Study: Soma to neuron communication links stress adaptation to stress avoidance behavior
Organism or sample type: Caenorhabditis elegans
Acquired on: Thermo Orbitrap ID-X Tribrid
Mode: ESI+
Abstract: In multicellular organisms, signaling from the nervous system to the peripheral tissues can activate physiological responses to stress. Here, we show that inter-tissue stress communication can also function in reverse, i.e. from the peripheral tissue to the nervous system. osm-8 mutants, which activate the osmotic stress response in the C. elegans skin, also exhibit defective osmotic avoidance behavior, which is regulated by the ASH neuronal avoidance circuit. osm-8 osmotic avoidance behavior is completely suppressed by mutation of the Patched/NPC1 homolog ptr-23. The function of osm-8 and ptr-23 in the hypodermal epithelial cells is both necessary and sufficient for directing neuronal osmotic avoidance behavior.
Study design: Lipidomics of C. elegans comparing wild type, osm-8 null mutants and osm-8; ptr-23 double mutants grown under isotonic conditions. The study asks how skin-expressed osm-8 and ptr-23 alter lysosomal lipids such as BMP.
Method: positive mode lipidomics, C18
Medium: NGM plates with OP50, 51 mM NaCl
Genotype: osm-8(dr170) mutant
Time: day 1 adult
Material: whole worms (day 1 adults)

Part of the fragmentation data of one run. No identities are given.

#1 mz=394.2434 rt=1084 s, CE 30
mz,intensity
52.515,553
63.419,518
67.600,552
80.393,582
87.299,726
88.112,999
116.076,631
224.648,549

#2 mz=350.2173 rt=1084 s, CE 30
mz,intensity
67.395,999
100.819,836
259.297,984

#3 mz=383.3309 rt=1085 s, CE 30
mz,intensity
88.112,204
172.141,165
383.330,999

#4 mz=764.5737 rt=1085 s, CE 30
mz,intensity
84.497,59
102.127,999
126.936,61
164.480,66

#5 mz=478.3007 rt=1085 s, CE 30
mz,intensity
59.060,50
88.112,999
130.061,21

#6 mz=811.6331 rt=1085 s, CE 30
mz,intensity
121.917,180
127.891,173
169.834,160
351.873,163
368.351,412
618.548,173
644.794,169
779.608,379
811.636,999

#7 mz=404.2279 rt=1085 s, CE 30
mz,intensity
59.060,245
74.097,138
88.112,999
88.118,153

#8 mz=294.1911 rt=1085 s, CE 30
mz,intensity
62.535,948
108.230,789
116.683,790
165.313,999

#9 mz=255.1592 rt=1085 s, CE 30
mz,intensity
58.151,999
70.594,842

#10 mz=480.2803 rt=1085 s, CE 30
mz,intensity
62.306,129
88.112,999
121.253,125
139.681,146
408.968,146

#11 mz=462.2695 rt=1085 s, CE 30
mz,intensity
88.112,999
97.064,325
102.128,826
113.060,324
398.949,264

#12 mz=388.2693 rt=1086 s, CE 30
mz,intensity
64.689,117
65.480,110
88.112,999
98.709,115
154.894,130

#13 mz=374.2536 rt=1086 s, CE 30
mz,intensity
60.858,256
85.329,344
88.112,999
102.128,263
114.328,253

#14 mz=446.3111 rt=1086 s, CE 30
mz,intensity
59.060,204
88.112,999
102.127,408
149.657,185

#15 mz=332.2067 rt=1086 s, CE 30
mz,intensity
50.246,336
56.660,435
64.753,498
67.414,359
88.112,999

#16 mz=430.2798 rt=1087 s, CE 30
mz,intensity
58.989,204
88.112,999
102.127,281
133.047,172

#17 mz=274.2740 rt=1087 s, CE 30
mz,intensity
55.951,175
71.047,176
113.060,215
119.852,225
135.109,209
239.126,252
274.273,999

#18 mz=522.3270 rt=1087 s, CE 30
mz,intensity
88.112,999
121.082,370
160.964,330
414.111,390
472.910,426

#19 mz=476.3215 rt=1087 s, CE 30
mz,intensity
59.060,681
88.112,999
102.128,557
182.842,381

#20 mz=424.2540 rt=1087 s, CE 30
mz,intensity
88.112,963
89.060,666
133.086,999
218.091,531
378.391,624

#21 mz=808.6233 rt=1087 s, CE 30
mz,intensity
184.074,122
228.280,64
264.122,125
452.983,73
570.321,80
776.600,596
808.622,999

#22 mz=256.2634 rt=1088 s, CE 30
mz,intensity
96.972,115
250.257,102
256.262,999

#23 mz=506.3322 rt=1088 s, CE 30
mz,intensity
58.360,163
88.112,999
102.773,166
104.545,162
112.385,157
129.302,180
155.446,151
314.489,174

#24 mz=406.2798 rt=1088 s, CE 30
mz,intensity
50.939,381
88.112,999
96.895,314
102.128,398
127.044,354

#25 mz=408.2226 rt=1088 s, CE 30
mz,intensity
71.403,487
81.629,533
88.112,999
90.531,611
115.322,509
189.981,548

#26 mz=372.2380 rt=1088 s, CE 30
mz,intensity
50.536,220
76.295,192
88.050,190
88.112,999
92.382,204
95.980,216
202.359,211

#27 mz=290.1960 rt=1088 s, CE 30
mz,intensity
137.819,500
169.087,999

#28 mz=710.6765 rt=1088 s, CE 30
mz,intensity
88.112,999
115.838,688
124.125,631
395.778,695
498.466,708

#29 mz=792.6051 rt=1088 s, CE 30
mz,intensity
88.112,999
184.073,143
325.659,128
466.751,116

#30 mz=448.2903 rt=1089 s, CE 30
mz,intensity
59.060,105
79.017,89
88.112,999
157.167,89
